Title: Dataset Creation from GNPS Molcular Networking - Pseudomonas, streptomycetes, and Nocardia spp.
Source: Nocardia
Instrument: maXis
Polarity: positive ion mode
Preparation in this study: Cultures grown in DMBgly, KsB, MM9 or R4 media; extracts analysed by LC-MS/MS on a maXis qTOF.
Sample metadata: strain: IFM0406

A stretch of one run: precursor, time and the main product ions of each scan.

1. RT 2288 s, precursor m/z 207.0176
ABUNDANT (>50%)	185.0335	167.0228	149.0120
LESS ABUNDANT (10-50%)	202.9978	193.0024	187.0311	186.0345	181.0021	174.9912	169.0206	168.0236	162.9914	159.0077	151.0094	150.0130	131.0014
LOW ABUNDANCE (<10%)	197.0335	194.0034	182.9995	182.0028	160.0087	144.9803

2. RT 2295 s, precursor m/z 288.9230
ABUNDANT (>50%)	220.9356
LESS ABUNDANT (10-50%)	241.0054	231.0220	226.9908	213.0109
LOW ABUNDANCE (<10%)	222.9949	221.9378	214.9692	208.9801	182.9998	152.9482	146.9780

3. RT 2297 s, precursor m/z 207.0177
ABUNDANT (>50%)	185.0336	167.0227	149.0120
LESS ABUNDANT (10-50%)	202.9977	193.0021	187.0316	186.0345	181.0022	174.9918	169.0206	168.0237	162.9918	159.0080	151.0096	150.0127	131.0014
LOW ABUNDANCE (<10%)	197.0331	194.0029	183.0002	182.0035	161.0065	144.9810

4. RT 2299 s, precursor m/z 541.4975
ABUNDANT (>50%)	288.9231	220.9355	200.9531	158.9647
LESS ABUNDANT (10-50%)	541.4964	454.8527	350.8930	312.9650	300.9166	272.9453	250.9402	226.9525	204.9577	183.0073	135.0031
LOW ABUNDANCE (<10%)	485.2646	340.8661	334.9171	282.9059	278.8936	260.9291	120.9879

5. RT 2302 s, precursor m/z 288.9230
ABUNDANT (>50%)	220.9357
LESS ABUNDANT (10-50%)	241.0067	231.0211	226.9903	213.0112	208.9799
LOW ABUNDANCE (<10%)	253.0204	250.9399	245.0031	222.9960	222.9446	221.9390	214.0136	212.9718	211.9826	195.0025	190.9689	183.0004	180.9605	177.0286	176.9888	164.9893

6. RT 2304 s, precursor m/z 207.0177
ABUNDANT (>50%)	185.0335	167.0229	149.0121
LESS ABUNDANT (10-50%)	202.9981	193.0022	187.0313	186.0343	181.0023	174.9916	169.0207	168.0240	162.9918	159.0080	151.0101	150.0128	131.0015
LOW ABUNDANCE (<10%)	197.0339	195.0004	194.0036	182.9998	182.0036	144.9809

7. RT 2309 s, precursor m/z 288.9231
ABUNDANT (>50%)	220.9357
LESS ABUNDANT (10-50%)	241.0059	231.0218	226.9918
LOW ABUNDANCE (<10%)	244.9990	233.0908	232.0250	213.0118	212.9724	208.9793	204.9329	198.9755	196.9787	195.0007	183.0002	176.9903	158.9648	158.9268	152.9487

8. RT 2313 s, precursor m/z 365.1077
ABUNDANT (>50%)	158.9648
LESS ABUNDANT (10-50%)	365.1076	250.9392	226.9525	203.0535	183.0065
LOW ABUNDANCE (<10%)	339.2216	253.0197	232.9292	220.9344	214.9189	185.0428	164.9209	159.9683

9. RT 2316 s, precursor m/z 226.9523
ABUNDANT (>50%)	211.0129
LESS ABUNDANT (10-50%)	215.0442	213.0107	212.0143	202.9981	194.0039	193.0026	187.0310	186.0345	185.0334	181.0026	174.9911	169.0210	168.0232	167.0229	159.0080	151.0098	150.0133	149.0122
LOW ABUNDANCE (<10%)	197.0338	162.9916	131.0012

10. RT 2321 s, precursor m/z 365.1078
ABUNDANT (>50%)	158.9649
LESS ABUNDANT (10-50%)	365.1078	250.9402	226.9524	203.0541	183.0065
LOW ABUNDANCE (<10%)	339.2232	303.0407	253.0207	239.0763	232.9277	214.9182	185.0425	184.0063

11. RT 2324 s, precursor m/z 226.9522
ABUNDANT (>50%)	211.0127
LESS ABUNDANT (10-50%)	215.0441	213.0108	212.0139	202.9979	194.0035	193.0024	186.0347	185.0337	174.9920	169.0206	168.0236	167.0227	159.0076	149.0121
LOW ABUNDANCE (<10%)	197.0336	195.0001	187.0312	183.0047	181.0024	151.0098	131.0017

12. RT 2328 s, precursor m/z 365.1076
ABUNDANT (>50%)	158.9648
LESS ABUNDANT (10-50%)	365.1075	250.9392	226.9528	203.0538	183.0064
LOW ABUNDANCE (<10%)	273.0338	253.0194	232.9284	214.9186	185.0431	159.9693

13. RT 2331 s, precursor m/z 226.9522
ABUNDANT (>50%)	211.0128
LESS ABUNDANT (10-50%)	215.0442	213.0111	212.0141	197.0334	193.0022	187.0311	186.0342	185.0335	174.9916	169.0206	168.0238	167.0229	159.0078	149.0121
LOW ABUNDANCE (<10%)	202.9977	195.0007	194.0029	181.0021	151.0097	150.0129	131.0015

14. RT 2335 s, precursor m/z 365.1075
ABUNDANT (>50%)	158.9649
LESS ABUNDANT (10-50%)	365.1071	250.9386	226.9526	203.0534	183.0063
LOW ABUNDANCE (<10%)	339.2247	253.0208	232.9281	214.9186	185.0421	164.9210	159.9678

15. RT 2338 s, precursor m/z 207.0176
ABUNDANT (>50%)	185.0336	167.0228	149.0120
LESS ABUNDANT (10-50%)	202.9977	193.0023	187.0312	186.0343	181.0021	174.9916	169.0206	168.0236	162.9916	159.0079	151.0097	150.0130	131.0013
LOW ABUNDANCE (<10%)	197.0337	194.0033	182.9998	182.0031	160.0089	144.9809

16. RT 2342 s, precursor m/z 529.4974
ABUNDANT (>50%)	288.9230	226.9524	220.9357	158.9648
LESS ABUNDANT (10-50%)	350.8943
LOW ABUNDANCE (<10%)	529.4971	418.8809	356.9106	324.8940	300.9155	292.9167	289.9263	227.9550	221.9394	120.9870

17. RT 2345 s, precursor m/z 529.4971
ABUNDANT (>50%)	288.9232	226.9525	220.9355	158.9647
LESS ABUNDANT (10-50%)	350.8937
LOW ABUNDANCE (<10%)	529.4978	418.8810	356.9098	324.8944	300.9166	289.9269	120.9874

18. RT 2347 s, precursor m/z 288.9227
ABUNDANT (>50%)	220.9356
LESS ABUNDANT (10-50%)	241.0059	231.0208	226.9924	213.0124	194.9994
LOW ABUNDANCE (<10%)	233.0928	212.9721	211.9808	208.9802	196.9568	190.9704	177.0294	176.9910	164.9889	152.9479	146.9788

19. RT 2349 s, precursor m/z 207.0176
ABUNDANT (>50%)	185.0332	167.0228	149.0120
LESS ABUNDANT (10-50%)	202.9980	193.0020	187.0311	186.0346	181.0022	174.9916	169.0207	168.0239	162.9912	159.0078	151.0097	150.0129	131.0013
LOW ABUNDANCE (<10%)	194.0038	183.0001	182.0031	172.9871	160.0089	144.9804

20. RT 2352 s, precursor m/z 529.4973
ABUNDANT (>50%)	288.9232	226.9525	220.9354	158.9649
LESS ABUNDANT (10-50%)	350.8940
LOW ABUNDANCE (<10%)	529.4976	418.8814	324.8946	300.9168	289.9268	120.9879

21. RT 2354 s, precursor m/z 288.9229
ABUNDANT (>50%)	220.9355
LESS ABUNDANT (10-50%)	226.9910	213.0109
LOW ABUNDANCE (<10%)	262.9844	241.0050	239.0786	233.0181	231.0217	228.9882	222.9422	221.9384	212.9725	208.9800	194.9999	182.9997	176.9905	152.9482	146.9780

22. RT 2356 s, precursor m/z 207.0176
ABUNDANT (>50%)	185.0334	167.0228	149.0119
LESS ABUNDANT (10-50%)	202.9978	193.0023	187.0310	186.0341	181.0020	174.9913	169.0208	168.0233	162.9916	159.0078	151.0094	150.0129	131.0013
LOW ABUNDANCE (<10%)	197.0330	194.0028	182.9993	182.0027	179.0230	144.9809

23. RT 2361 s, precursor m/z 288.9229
ABUNDANT (>50%)	220.9354
LESS ABUNDANT (10-50%)	241.0067	231.0219	226.9899	213.0114
LOW ABUNDANCE (<10%)	254.9329	244.9992	238.0800	222.9946	222.9445	212.9739	211.9819	208.9808	195.0006	183.0014	153.0895	152.9475

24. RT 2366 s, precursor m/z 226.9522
ABUNDANT (>50%)	211.0126
LESS ABUNDANT (10-50%)	215.0440	213.0107	212.0140	202.9982	197.0338	195.0003	194.0035	193.0027	187.0316	186.0344	185.0335	181.0027	174.9917	169.0206	168.0241	167.0229	159.0076	150.0129	149.0120	131.0014
LOW ABUNDANCE (<10%)	151.0099

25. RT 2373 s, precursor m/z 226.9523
ABUNDANT (>50%)	211.0129
LESS ABUNDANT (10-50%)	215.0448	213.0108	212.0141	193.0028	187.0313	186.0344	185.0336	181.0020	174.9916	169.0207	168.0238	167.0230	149.0121
LOW ABUNDANCE (<10%)	202.9975	197.0334	195.0005	194.0033	162.9917	159.0081	151.0096	150.0132

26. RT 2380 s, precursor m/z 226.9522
ABUNDANT (>50%)	211.0131
LESS ABUNDANT (10-50%)	215.0440	213.0107	212.0139	202.9980	195.0004	194.0032	193.0023	187.0311	186.0350	185.0336	181.0023	174.9917	168.0236	167.0230	159.0074	150.0132	149.0120
LOW ABUNDANCE (<10%)	197.0339	169.0209	151.0095	131.0012

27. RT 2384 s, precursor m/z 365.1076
ABUNDANT (>50%)	365.1080	158.9647
LESS ABUNDANT (10-50%)	250.9404	226.9523	203.0534	183.0072
LOW ABUNDANCE (<10%)	339.2221	286.9553	273.0319	253.0188	232.9302	227.9553	214.9190	185.0436	164.9211	159.9684

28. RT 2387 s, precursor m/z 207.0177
ABUNDANT (>50%)	185.0335	167.0229	149.0121
LESS ABUNDANT (10-50%)	202.9976	193.0024	187.0314	186.0345	181.0021	174.9913	169.0207	168.0237	162.9916	159.0078	151.0097	150.0131	131.0013
LOW ABUNDANCE (<10%)	197.0336	194.0031	183.0001	182.0032	163.9924	144.9808

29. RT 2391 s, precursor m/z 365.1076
ABUNDANT (>50%)	158.9648
LESS ABUNDANT (10-50%)	365.1077	250.9389	226.9527	203.0538	183.0069
LOW ABUNDANCE (<10%)	339.2224	253.0193	239.0776	232.9298	214.9186	185.0426	164.9204	159.9681	158.9273

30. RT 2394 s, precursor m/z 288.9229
ABUNDANT (>50%)	220.9355
LESS ABUNDANT (10-50%)	241.0061	226.9928	222.9943	213.0113	195.0004
LOW ABUNDANCE (<10%)	245.0012	238.0819	233.0926	231.0205	227.9898	214.9674	212.9730	190.9702	176.9899	164.9888	158.9292	152.9493

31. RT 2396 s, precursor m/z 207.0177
ABUNDANT (>50%)	185.0335	167.0229	149.0119
LESS ABUNDANT (10-50%)	202.9980	193.0022	187.0310	186.0344	181.0022	174.9915	169.0203	168.0238	162.9917	159.0081	151.0092	150.0130	131.0013
LOW ABUNDANCE (<10%)	197.0339	195.0000	182.9999	182.0029	160.0085	144.9807

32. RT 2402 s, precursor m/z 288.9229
ABUNDANT (>50%)	220.9357
LESS ABUNDANT (10-50%)	231.0212	226.9905	213.0105
LOW ABUNDANCE (<10%)	241.0063	238.0791	233.0922	222.9950	222.9416	218.9873	212.9751	211.9797	208.9786	196.9786	194.9987	190.9684	183.0020	177.0301	170.9582	152.9483

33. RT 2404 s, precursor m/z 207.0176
ABUNDANT (>50%)	185.0335	167.0228	149.0119
LESS ABUNDANT (10-50%)	202.9979	193.0020	187.0315	186.0346	181.0022	174.9913	169.0208	168.0239	162.9917	159.0078	151.0093	150.0129	131.0013
LOW ABUNDANCE (<10%)	197.0333	195.0000	194.0035	182.9998	182.0033	179.0228

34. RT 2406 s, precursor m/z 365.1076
ABUNDANT (>50%)	158.9649
LESS ABUNDANT (10-50%)	365.1075	250.9397	226.9525	203.0533	183.0064
LOW ABUNDANCE (<10%)	342.9711	339.2228	303.0447	253.0206	239.0787	232.9293	227.9564	214.9186	185.0422	164.9212	159.9687

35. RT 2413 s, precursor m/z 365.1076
ABUNDANT (>50%)	158.9648
LESS ABUNDANT (10-50%)	365.1072	250.9405	226.9524	203.0533	183.0069
LOW ABUNDANCE (<10%)	342.9693	339.2249	239.0790	232.9292	214.9171	185.0425	159.9683

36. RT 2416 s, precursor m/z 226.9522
ABUNDANT (>50%)	211.0128
LESS ABUNDANT (10-50%)	215.0446	213.0109	212.0143	197.0336	193.0023	187.0312	186.0343	185.0333	181.0024	174.9914	169.0207	168.0239	167.0228	149.0122	131.0013
LOW ABUNDANCE (<10%)	202.9982	194.9999	194.0037	159.0081	151.0097	150.0126

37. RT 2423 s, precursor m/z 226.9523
ABUNDANT (>50%)	211.0131
LESS ABUNDANT (10-50%)	215.0443	213.0110	212.0138	197.0335	193.0026	187.0311	186.0343	185.0337	181.0025	174.9915	169.0205	168.0241	167.0229	159.0077	149.0121
LOW ABUNDANCE (<10%)	202.9979	194.9999	194.0034	151.0097	150.0125	131.0015

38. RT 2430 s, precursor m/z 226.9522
ABUNDANT (>50%)	211.0130
LESS ABUNDANT (10-50%)	215.0445	213.0107	212.0142	202.9975	197.0337	194.0033	193.0025	187.0311	185.0334	181.0026	169.0205	168.0237	167.0229	149.0121
LOW ABUNDANCE (<10%)	194.9995	186.0342	174.9913	159.0082	151.0095	150.0130	131.0013

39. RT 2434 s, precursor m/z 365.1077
ABUNDANT (>50%)	158.9648
LESS ABUNDANT (10-50%)	365.1075	250.9402	226.9522	203.0528	183.0066
LOW ABUNDANCE (<10%)	339.2237	303.0419	253.0211	232.9284	227.9560	214.9177	185.0432	164.9215	159.9688

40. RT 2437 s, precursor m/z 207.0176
ABUNDANT (>50%)	185.0334	167.0229	149.0121
LESS ABUNDANT (10-50%)	202.9975	193.0023	187.0318	186.0348	181.0021	174.9917	169.0205	168.0237	162.9914	159.0078	151.0098	150.0130	131.0014
LOW ABUNDANCE (<10%)	197.0334	194.9994	194.0034	182.9999	182.0032	172.9876

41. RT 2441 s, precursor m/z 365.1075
ABUNDANT (>50%)	158.9648
LESS ABUNDANT (10-50%)	365.1077	250.9396	226.9528	203.0532	183.0071
LOW ABUNDANCE (<10%)	339.2206	303.0425	253.0198	232.9285	222.9448	214.9181	202.9809	185.0434	184.0073	164.9217	159.9684	158.9294

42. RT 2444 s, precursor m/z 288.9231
ABUNDANT (>50%)	220.9352
LESS ABUNDANT (10-50%)	231.0229	226.9892	213.0101
LOW ABUNDANCE (<10%)	241.0058	222.9963	222.9457	221.9398	208.9796	195.0006	190.9703	182.9997	176.9908	146.9770

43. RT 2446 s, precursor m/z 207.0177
ABUNDANT (>50%)	185.0335	167.0228	149.0120
LESS ABUNDANT (10-50%)	202.9975	193.0023	187.0312	186.0343	181.0024	174.9917	169.0206	168.0239	162.9915	159.0080	151.0096	150.0125	131.0014
LOW ABUNDANCE (<10%)	194.0030	183.0003	182.0028	172.9872	160.0087	132.0022

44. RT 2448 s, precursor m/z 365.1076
ABUNDANT (>50%)	158.9645
LESS ABUNDANT (10-50%)	365.1072	250.9392	226.9526	203.0541	183.0071
LOW ABUNDANCE (<10%)	339.2205	253.0207	240.0795	232.9289	227.9541	214.9189	185.0422	184.9712	164.9211	159.9689

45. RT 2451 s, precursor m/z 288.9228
ABUNDANT (>50%)	220.9360
LESS ABUNDANT (10-50%)	241.0060	231.0212	226.9899	213.0112
LOW ABUNDANCE (<10%)	262.9873	250.9389	237.0798	223.1331	222.9945	214.9670	212.9730	195.0008	176.9905	155.0689	152.9479	146.9785

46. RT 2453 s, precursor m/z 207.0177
ABUNDANT (>50%)	185.0335	167.0228	149.0120
LESS ABUNDANT (10-50%)	202.9976	193.0019	187.0313	186.0347	181.0024	174.9916	169.0205	168.0236	162.9916	159.0078	151.0101	150.0126	131.0016
LOW ABUNDANCE (<10%)	197.0335	194.9998	194.0033	183.0002	182.0032	144.9809

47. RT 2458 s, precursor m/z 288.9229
ABUNDANT (>50%)	220.9354
LESS ABUNDANT (10-50%)	241.0070	231.0215	226.9908	213.0105	208.9805
LOW ABUNDANCE (<10%)	250.9413	245.0013	238.0824	237.0783	222.9961	221.9371	214.9693	195.0007	183.0002	182.9622	176.9905	164.9898

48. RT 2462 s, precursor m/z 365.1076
ABUNDANT (>50%)	158.9647
LESS ABUNDANT (10-50%)	365.1067	250.9387	226.9524	203.0533	183.0069
LOW ABUNDANCE (<10%)	339.2214	273.0314	253.0205	240.0799	239.0793	232.9295	227.9575	214.9206	202.9812	185.0425	164.9214	159.9684	158.9279

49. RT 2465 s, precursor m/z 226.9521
ABUNDANT (>50%)	211.0128
LESS ABUNDANT (10-50%)	215.0442	213.0105	212.0138	202.9981	194.0025	193.0020	187.0309	186.0341	185.0334	181.0022	169.0205	168.0234	167.0229	150.0128	149.0120
LOW ABUNDANCE (<10%)	197.0338	194.9996	174.9917	159.0076	151.0096	131.0015

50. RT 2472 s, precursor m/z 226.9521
ABUNDANT (>50%)	211.0129
LESS ABUNDANT (10-50%)	215.0442	213.0107	212.0140	193.0021	187.0313	186.0340	185.0334	181.0020	174.9913	168.0234	167.0227	159.0079	149.0121
LOW ABUNDANCE (<10%)	202.9974	197.0336	194.9999	194.0031	169.0203	151.0098	150.0129	131.0016

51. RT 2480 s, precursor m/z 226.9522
ABUNDANT (>50%)	211.0129
LESS ABUNDANT (10-50%)	215.0443	213.0110	212.0142	202.9976	197.0333	194.0029	193.0022	187.0313	186.0337	185.0335	181.0023	174.9922	169.0199	168.0237	167.0230	159.0077	149.0120
LOW ABUNDANCE (<10%)	195.0003	179.0228	150.0132	131.0013

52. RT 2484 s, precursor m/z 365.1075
ABUNDANT (>50%)	158.9648
LESS ABUNDANT (10-50%)	365.1070	250.9397	226.9523	203.0533	183.0067
LOW ABUNDANCE (<10%)	239.0785	232.9286	214.9173	164.9214	159.9680

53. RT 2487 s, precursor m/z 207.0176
ABUNDANT (>50%)	185.0336	167.0229	149.0121
LESS ABUNDANT (10-50%)	202.9981	193.0023	187.0312	186.0346	181.0022	174.9916	169.0209	168.0239	162.9916	159.0078	151.0095	150.0129	131.0014
LOW ABUNDANCE (<10%)	195.0006	194.0035	183.0001	182.0030	160.0087	144.9808

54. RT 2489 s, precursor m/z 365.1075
ABUNDANT (>50%)	158.9648
LESS ABUNDANT (10-50%)	365.1075	226.9524	203.0538	183.0065
LOW ABUNDANCE (<10%)	339.2226	303.0414	253.0208	250.9399	239.0777	232.9286	214.9191	185.0423	164.9209

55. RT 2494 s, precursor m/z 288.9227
ABUNDANT (>50%)	220.9351
LESS ABUNDANT (10-50%)	241.0064	231.0222	226.9894	213.0115	194.9990
LOW ABUNDANCE (<10%)	245.0015	222.9962	212.9727	196.9575	190.9701	176.9905	152.9481

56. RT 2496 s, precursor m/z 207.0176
ABUNDANT (>50%)	185.0334	167.0228	149.0120
LESS ABUNDANT (10-50%)	202.9977	193.0023	187.0311	186.0340	181.0021	174.9915	169.0205	168.0235	162.9914	159.0077	151.0098	150.0130	131.0014
LOW ABUNDANCE (<10%)	195.0000	194.0036	182.9995	182.0029	172.9873	144.9805

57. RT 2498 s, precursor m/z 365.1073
ABUNDANT (>50%)	158.9647
LESS ABUNDANT (10-50%)	365.1073	226.9525	203.0531	183.0066
LOW ABUNDANCE (<10%)	339.2227	273.0325	253.0204	250.9400	240.0780	239.0765	232.9289	220.9352	214.9185	202.9814	185.0424	184.9694	164.9215	159.9681	158.9288

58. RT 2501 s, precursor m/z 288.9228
ABUNDANT (>50%)	220.9354
LESS ABUNDANT (10-50%)	241.0061	231.0215	226.9909
LOW ABUNDANCE (<10%)	262.9879	250.9402	245.0016	239.0798	237.0834	233.0920	222.9952	222.9429	214.9689	213.0126	212.9715	208.9790	190.9690	176.9899	164.9895	158.9285	155.0663

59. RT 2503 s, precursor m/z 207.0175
ABUNDANT (>50%)	185.0333	167.0228	149.0120
LESS ABUNDANT (10-50%)	202.9980	193.0022	187.0313	186.0342	181.0021	174.9915	169.0206	168.0235	162.9913	159.0078	151.0098	150.0128	131.0013
LOW ABUNDANCE (<10%)	197.0340	194.9996	183.0002	182.0031	172.9875	160.0087

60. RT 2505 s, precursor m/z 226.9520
ABUNDANT (>50%)	211.0126
LESS ABUNDANT (10-50%)	215.0442	213.0104	212.0139	202.9974	197.0340	193.0019	187.0310	186.0346	185.0331	181.0019	174.9917	169.0204	168.0237	167.0228	159.0079	149.0119
LOW ABUNDANCE (<10%)	194.0033	183.0049	151.0096	150.0132	131.0010

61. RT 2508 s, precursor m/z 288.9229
ABUNDANT (>50%)	220.9355
LESS ABUNDANT (10-50%)	231.0227	226.9904
LOW ABUNDANCE (<10%)	262.9887	245.0001	241.0060	238.0814	233.0918	223.1314	222.9971	213.0101	212.9743	211.9809	196.9550	194.9999	183.0003	176.9882	176.9408	164.9879

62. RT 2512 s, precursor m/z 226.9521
ABUNDANT (>50%)	211.0128
LESS ABUNDANT (10-50%)	215.0440	213.0109	212.0140	193.0022	187.0308	186.0343	185.0333	181.0020	169.0205	168.0237	167.0227	159.0080	149.0120	131.0014
LOW ABUNDANCE (<10%)	202.9976	197.0327	194.9994	194.0035	183.0052	174.9915	151.0099

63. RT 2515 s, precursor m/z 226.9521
ABUNDANT (>50%)	211.0127
LESS ABUNDANT (10-50%)	215.0443	213.0106	212.0140	202.9977	197.0336	194.0032	193.0022	187.0311	186.0346	185.0334	181.0022	174.9918	169.0203	168.0238	167.0228	159.0079	149.0120
LOW ABUNDANCE (<10%)	195.0000	183.0056	151.0102	131.0015
